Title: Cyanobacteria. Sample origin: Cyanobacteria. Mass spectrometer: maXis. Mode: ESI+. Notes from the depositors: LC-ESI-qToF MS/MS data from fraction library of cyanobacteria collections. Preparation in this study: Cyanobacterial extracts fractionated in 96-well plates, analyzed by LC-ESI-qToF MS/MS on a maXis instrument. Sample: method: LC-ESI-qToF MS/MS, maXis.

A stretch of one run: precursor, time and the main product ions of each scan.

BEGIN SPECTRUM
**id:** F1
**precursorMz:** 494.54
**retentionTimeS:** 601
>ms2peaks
494.57, 100; 226.95, 7; 492.54, 4;
270.32, 3; 288.93, 2; 162.71, 2;
256.26, 2; 494.28, 2; 395.18, 2;
302.06, 2; 491.83, 2; 206.52, 2;
395.23, 2; 494.33, 2; 115.12, 1;
492.30, 1; 471.81, 1; 476.48, 1;
271.30, 1; 494.75, 1; 195.13, 1;
306.92, 1; 158.96, 1; 463.26, 1;
466.28, 1; 280.13, 1; 431.08, 1;
435.83, 1
END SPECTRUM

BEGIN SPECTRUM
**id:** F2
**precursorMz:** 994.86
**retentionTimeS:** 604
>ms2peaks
522.59, 100; 523.60, 42; 524.60, 11;
226.95, 8; 320.87, 7; 994.92, 6;
475.12, 5; 459.12, 5; 905.81, 5;
521.34, 5; 518.41, 5; 340.95, 4;
431.01, 4; 520.51, 4; 469.95, 4;
516.99, 4; 384.78, 4; 520.78, 4;
922.81, 4; 949.83, 4; 284.05, 4;
442.88, 4; 443.88, 4; 901.78, 4;
378.90, 4; 481.69, 4; 520.59, 4;
525.32, 4
END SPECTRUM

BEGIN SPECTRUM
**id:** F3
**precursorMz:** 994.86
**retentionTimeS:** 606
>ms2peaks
522.59, 100; 523.60, 49; 226.95, 15;
524.60, 10; 520.58, 8; 473.32, 6;
518.37, 6; 583.88, 5; 540.90, 5;
574.54, 4; 474.32, 4; 326.88, 4;
418.27, 4; 327.23, 4; 926.65, 4;
465.22, 4; 932.72, 4; 745.85, 4;
216.92, 4; 737.93, 4; 525.60, 3;
701.38, 3; 714.84, 3; 758.66, 3;
225.04, 3; 257.03, 3; 518.57, 3;
522.72, 3
END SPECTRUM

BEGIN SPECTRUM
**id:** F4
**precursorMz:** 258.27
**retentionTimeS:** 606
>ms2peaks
258.28, 100; 256.30, 39; 120.07, 22;
155.21, 22; 252.91, 22; 144.42, 20;
258.11, 20; 54.09, 20; 176.00, 20;
117.97, 17
END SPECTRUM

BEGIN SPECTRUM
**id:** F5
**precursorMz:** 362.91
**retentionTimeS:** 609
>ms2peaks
226.95, 100; 158.96, 28; 360.33, 26;
360.24, 16; 361.32, 15; 149.03, 14;
363.25, 13; 361.15, 12; 294.94, 11;
363.16, 11; 362.58, 9; 287.97, 8;
362.69, 8; 179.60, 8; 250.89, 8;
166.07, 7; 173.09, 7; 227.96, 7;
287.31, 7; 361.11, 7; 248.91, 6;
327.25, 6; 360.37, 6; 75.73, 6;
363.28, 6; 228.96, 6; 360.08, 6;
360.86, 6
END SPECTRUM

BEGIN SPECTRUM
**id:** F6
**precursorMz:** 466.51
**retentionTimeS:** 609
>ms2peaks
466.53, 100; 463.79, 19; 463.28, 19;
265.96, 18; 466.38, 10; 242.29, 10;
462.19, 9; 185.89, 9; 239.14, 9;
279.59, 9; 354.97, 9; 395.89, 8;
129.05, 8; 324.81, 7; 402.23, 7;
466.84, 7; 466.32, 7; 270.31, 7;
464.22, 7; 352.80, 7; 287.15, 7;
294.30, 7; 64.63, 7; 424.46, 7;
464.29, 5
END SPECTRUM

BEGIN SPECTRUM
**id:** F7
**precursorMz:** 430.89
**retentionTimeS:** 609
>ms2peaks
226.95, 100; 393.37, 22; 158.97, 18;
429.32, 15; 429.30, 13; 75.49, 11;
321.38, 11; 149.03, 11; 360.32, 11;
428.39, 10; 110.10, 10; 129.99, 10;
294.94, 10; 48.43, 9; 220.23, 9;
374.25, 9; 114.14, 9; 428.73, 9;
46.53, 9; 247.21, 9; 267.27, 9;
429.25, 9; 291.93, 8; 431.27, 8;
255.92, 8; 259.94, 8; 184.88, 8;
429.18, 8
END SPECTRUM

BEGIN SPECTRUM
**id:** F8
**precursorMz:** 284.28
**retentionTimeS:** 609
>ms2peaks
284.30, 100; 203.32, 5; 263.70, 4;
258.39, 3; 266.28, 3; 134.42, 3;
253.44, 3; 157.00, 3; 177.10, 3;
250.98, 3; 264.26, 3; 124.12, 3;
215.05, 3; 58.46, 3; 244.89, 3;
282.28, 3; 64.76, 3; 284.64, 2
END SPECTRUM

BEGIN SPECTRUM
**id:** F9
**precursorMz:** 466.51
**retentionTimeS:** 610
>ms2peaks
466.53, 100; 463.77, 17; 463.27, 12;
320.83, 8; 149.02, 8; 399.29, 8;
423.29, 8; 464.29, 7; 466.32, 7;
158.96, 7; 466.80, 7; 171.07, 6;
421.92, 6; 437.25, 6; 464.34, 6;
270.32, 6; 464.76, 6; 466.28, 6;
423.17, 6; 435.21, 6; 398.81, 5;
466.21, 5; 265.97, 5; 264.92, 5;
283.17, 5; 451.33, 5; 464.49, 5;
228.23, 5
END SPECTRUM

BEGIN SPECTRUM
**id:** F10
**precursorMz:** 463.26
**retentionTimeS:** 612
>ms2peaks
463.27, 100; 463.30, 87; 226.95, 40;
209.10, 33; 379.89, 33; 185.08, 32;
320.87, 30; 263.06, 27; 463.21, 27;
259.93, 26; 141.16, 25; 95.80, 24;
337.16, 23; 158.96, 22; 394.21, 22;
444.77, 22; 460.33, 20; 256.98, 20;
461.11, 20; 332.98, 19; 379.14, 19;
393.20, 15
END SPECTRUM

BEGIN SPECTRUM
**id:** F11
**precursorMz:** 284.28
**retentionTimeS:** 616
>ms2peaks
284.29, 100; 266.28, 10; 137.11, 8;
273.67, 7; 87.11, 6; 212.34, 6;
243.88, 6; 248.24, 6; 98.03, 6;
215.04, 5; 216.92, 5; 222.55, 5;
233.21, 5
END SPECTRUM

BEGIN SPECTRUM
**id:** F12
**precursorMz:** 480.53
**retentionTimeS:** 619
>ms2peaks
480.55, 100; 242.29, 6; 413.08, 5;
261.13, 3; 173.09, 3; 419.22, 3;
353.20, 3; 226.95, 3; 310.86, 3;
480.65, 3; 186.78, 3; 440.13, 3
END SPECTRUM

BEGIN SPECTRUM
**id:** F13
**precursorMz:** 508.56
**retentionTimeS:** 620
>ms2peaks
508.58, 100; 508.34, 3; 226.95, 3;
306.89, 2; 451.79, 2; 374.88, 2;
453.79, 2; 505.36, 2; 508.32, 2;
506.53, 2; 438.23, 2; 256.30, 2;
508.45, 2; 142.06, 1; 55.49, 1;
283.04, 1; 506.67, 1; 268.31, 1;
505.54, 1; 263.13, 1; 471.91, 1;
495.29, 1; 504.38, 1; 379.18, 1;
500.93, 1; 508.31, 1; 257.92, 1;
508.90, 1
END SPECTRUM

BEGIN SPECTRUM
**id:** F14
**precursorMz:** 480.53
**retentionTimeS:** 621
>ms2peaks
480.55, 100; 477.49, 5; 286.63, 5;
477.79, 5; 478.28, 5; 480.38, 4;
199.15, 4; 229.27, 4; 109.15, 4;
394.44, 4; 477.33, 4; 378.60, 4;
256.30, 4; 384.55, 4; 259.21, 4;
335.27, 4; 360.42, 4; 242.28, 3;
480.33, 3; 257.30, 3; 270.33, 3;
351.13, 3; 311.30, 3; 441.30, 3
END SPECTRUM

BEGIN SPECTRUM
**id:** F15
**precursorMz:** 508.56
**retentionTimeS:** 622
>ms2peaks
508.58, 100; 226.95, 2; 256.30, 2;
287.16, 2; 508.33, 2; 492.43, 2;
505.35, 2; 371.16, 2; 505.30, 1;
442.88, 1; 370.95, 1; 300.91, 1;
503.30, 1; 508.22, 1; 408.98, 1;
504.53, 1; 343.14, 1; 254.28, 1;
373.68, 1; 444.74, 1; 498.42, 1;
439.16, 1; 219.18, 1; 306.89, 1;
441.26, 1; 464.51, 1; 216.99, 1;
229.11, 1
END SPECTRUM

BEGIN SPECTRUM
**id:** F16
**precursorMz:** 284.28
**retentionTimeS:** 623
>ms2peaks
284.30, 100; 216.92, 7; 268.30, 6;
207.47, 4; 282.28, 4; 203.18, 4;
215.06, 4; 93.33, 3; 103.08, 3;
168.04, 3; 183.48, 3; 265.03, 3;
153.13, 3; 217.24, 3; 115.76, 3;
226.95, 3; 221.99, 3; 204.87, 3;
134.10, 3; 217.89, 3; 184.99, 3;
217.11, 3; 243.88, 3; 92.25, 3;
80.09, 3; 215.86, 3; 281.79, 3;
266.29, 3
END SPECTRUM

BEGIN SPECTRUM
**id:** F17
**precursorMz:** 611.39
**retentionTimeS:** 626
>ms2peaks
611.42, 100; 226.95, 11; 609.44, 8;
609.36, 8; 472.90, 7; 609.40, 7;
243.18, 5; 336.93, 5; 608.67, 4;
200.95, 4; 609.49, 3; 608.37, 3;
609.09, 3; 270.98, 3; 540.88, 3;
608.76, 3; 158.96, 3; 379.91, 3;
611.65, 3; 259.15, 2; 173.16, 2;
608.93, 2; 404.91, 2; 611.57, 2;
374.88, 2; 567.72, 2; 607.93, 2;
122.10, 2
END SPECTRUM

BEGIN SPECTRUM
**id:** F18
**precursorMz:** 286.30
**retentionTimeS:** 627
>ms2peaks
286.31, 100; 284.29, 20; 286.17, 10;
105.07, 9; 140.11, 9; 161.28, 9;
52.94, 9; 286.21, 9; 98.96, 8;
267.30, 8; 240.23, 7; 217.88, 7;
263.89, 7; 270.27, 7; 284.13, 7;
268.30, 7; 230.17, 6; 284.33, 6;
243.89, 5
END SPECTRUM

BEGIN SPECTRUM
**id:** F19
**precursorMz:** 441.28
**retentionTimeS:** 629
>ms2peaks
441.30, 100; 439.26, 17; 226.95, 15;
438.51, 15; 371.17, 13; 438.23, 12;
372.16, 11; 158.96, 11; 425.31, 10;
439.51, 9; 438.45, 9; 317.09, 8;
325.87, 8; 210.12, 8; 369.25, 8;
197.22, 7; 273.12, 7; 286.34, 7;
176.97, 7; 204.08, 7; 357.17, 7;
181.13, 6; 90.98, 6; 311.20, 6;
403.83, 6; 112.74, 6; 351.23, 6;
340.17, 6
END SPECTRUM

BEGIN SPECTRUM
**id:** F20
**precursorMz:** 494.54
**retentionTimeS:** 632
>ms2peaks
494.56, 100; 226.95, 13; 492.56, 9;
492.31, 7; 294.95, 6; 425.14, 6;
453.78, 6; 210.10, 5; 494.48, 5;
433.74, 5; 463.78, 5; 232.64, 5;
242.29, 4; 362.93, 4; 492.79, 4;
158.90, 4; 491.31, 4; 492.61, 4;
404.23, 4; 381.30, 4; 158.96, 4;
478.56, 4; 235.14, 4; 318.78, 4;
320.86, 4; 451.81, 4; 286.26, 3;
306.83, 3
END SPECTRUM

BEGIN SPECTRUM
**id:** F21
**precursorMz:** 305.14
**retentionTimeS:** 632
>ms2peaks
305.16, 100; 305.22, 12; 244.85, 7;
303.14, 7; 240.19, 7; 302.46, 7;
267.05, 6; 160.12, 6; 305.11, 6;
219.86, 6; 121.27, 5; 243.92, 5;
303.10, 4
END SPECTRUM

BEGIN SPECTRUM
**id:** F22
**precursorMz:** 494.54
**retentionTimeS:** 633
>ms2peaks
494.56, 100; 226.95, 11; 288.94, 3;
453.78, 3; 492.55, 3; 362.92, 3;
492.30, 3; 242.28, 3; 475.42, 2;
462.27, 2; 494.37, 2; 491.21, 2;
454.78, 2; 373.71, 2; 99.36, 2;
455.80, 2; 254.29, 2; 220.96, 2;
270.33, 2; 427.28, 2; 249.54, 2;
463.76, 2; 158.96, 1; 471.79, 1;
133.09, 1; 310.18, 1; 318.78, 1;
367.82, 1
END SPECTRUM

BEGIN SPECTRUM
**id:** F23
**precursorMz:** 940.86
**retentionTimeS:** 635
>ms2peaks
522.59, 100; 523.60, 63; 226.95, 37;
466.54, 12; 362.97, 10; 736.86, 9;
634.88, 8; 524.60, 8; 49.90, 8;
940.73, 7; 390.07, 7; 158.97, 7;
522.50, 7; 809.87, 7; 411.96, 6;
362.93, 6; 498.92, 6; 390.34, 6;
523.54, 6; 887.84, 6; 806.63, 6;
402.94, 6; 441.30, 6; 442.34, 6;
738.58, 6; 277.13, 6; 401.93, 6;
427.82, 6
END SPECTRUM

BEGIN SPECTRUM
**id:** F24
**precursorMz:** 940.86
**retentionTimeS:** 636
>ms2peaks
522.60, 100; 523.60, 36; 524.60, 16;
226.95, 14; 430.91, 13; 466.54, 7;
523.69, 6; 362.93, 5; 265.97, 5;
306.11, 5; 449.95, 5; 369.18, 5;
378.90, 5; 269.12, 4; 151.08, 4;
294.95, 4; 315.21, 4; 333.95, 4;
520.58, 4; 174.65, 4; 605.78, 4;
226.98, 4; 391.08, 4; 702.88, 4;
495.38, 4; 598.79, 4; 789.37, 4;
535.24, 4
END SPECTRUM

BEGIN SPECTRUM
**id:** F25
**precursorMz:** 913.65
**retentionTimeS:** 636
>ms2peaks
441.30, 100; 494.57, 41; 226.95, 34;
442.30, 33; 495.38, 26; 495.56, 14;
443.30, 14; 522.60, 12; 496.38, 9;
524.85, 8; 913.54, 8; 443.33, 7;
522.64, 7; 524.62, 7; 306.90, 7;
589.20, 7; 379.06, 7; 483.14, 7;
489.78, 7; 526.89, 7; 909.66, 7;
294.94, 7; 508.57, 7; 432.92, 6;
212.39, 6; 438.50, 6; 513.95, 6;
792.71, 6
END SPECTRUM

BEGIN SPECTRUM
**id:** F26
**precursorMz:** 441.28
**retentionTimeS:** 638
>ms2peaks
441.30, 100; 438.50, 6; 439.51, 6;
226.95, 2; 438.24, 2; 439.24, 2;
371.17, 2; 315.16, 1; 158.97, 1;
372.20, 1; 439.29, 1; 238.92, 1;
372.17, 1; 406.73, 1; 233.31, 1;
371.22, 1; 306.90, 1; 386.67, 1;
315.05, 1; 412.70, 1; 441.18, 1;
406.23, 1; 424.31, 1; 441.14, 1;
336.85, 1; 385.17, 1; 148.92, 1;
259.18, 1
END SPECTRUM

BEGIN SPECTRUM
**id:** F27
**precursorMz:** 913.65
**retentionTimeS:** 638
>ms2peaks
441.30, 100; 226.95, 38; 494.57, 37;
442.30, 27; 495.38, 17; 496.38, 13;
495.57, 13; 265.96, 12; 522.60, 11;
522.64, 11; 438.52, 10; 371.82, 9;
234.27, 9; 294.95, 8; 388.30, 8;
496.62, 8; 442.40, 8; 443.30, 8;
676.88, 8; 497.30, 7; 608.91, 7;
782.05, 7; 330.25, 7; 508.58, 7;
417.87, 7; 482.34, 7; 447.89, 7;
559.95, 7
END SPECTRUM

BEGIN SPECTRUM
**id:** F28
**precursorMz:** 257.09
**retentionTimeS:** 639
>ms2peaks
257.10, 100; 240.27, 8; 255.16, 6;
125.10, 6; 157.08, 5; 188.65, 5;
80.91, 5; 255.19, 5; 119.08, 5;
171.02, 5; 215.89, 5; 257.27, 5;
257.31, 5; 206.16, 5; 232.06, 5;
129.99, 4; 130.08, 4; 169.78, 4;
255.38, 4; 257.01, 4; 66.74, 4;
138.96, 4; 177.15, 4; 184.80, 4;
191.18, 4; 213.89, 4; 187.05, 4;
213.92, 4
END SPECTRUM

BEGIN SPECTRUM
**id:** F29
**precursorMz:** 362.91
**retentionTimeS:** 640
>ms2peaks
226.95, 100; 158.96, 86; 363.16, 33;
362.69, 22; 361.24, 18; 360.23, 14;
363.28, 13; 227.96, 12; 361.14, 12;
159.97, 11; 363.24, 10; 113.77, 9;
173.97, 9; 129.99, 9; 227.00, 8;
303.17, 8; 148.11, 7; 158.89, 7;
150.03, 7; 329.19, 7; 361.32, 7;
303.22, 6; 360.15, 6; 149.02, 6;
226.88, 6; 163.00, 6; 184.89, 6;
178.87, 6
END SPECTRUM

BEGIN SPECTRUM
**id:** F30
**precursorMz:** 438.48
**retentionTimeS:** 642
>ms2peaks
438.51, 100; 438.25, 8; 435.93, 5;
179.48, 5; 438.42, 5; 285.83, 4;
369.81, 4; 399.19, 4; 382.31, 4;
372.96, 4; 399.27, 4; 223.83, 4;
303.17, 4; 242.28, 3; 438.45, 3;
406.73, 3; 373.22, 3; 397.92, 3;
184.04, 3; 372.29, 3; 384.51, 3;
413.76, 3; 241.24, 3; 349.18, 3;
279.16, 3; 372.17, 3; 315.15, 3;
371.16, 2
END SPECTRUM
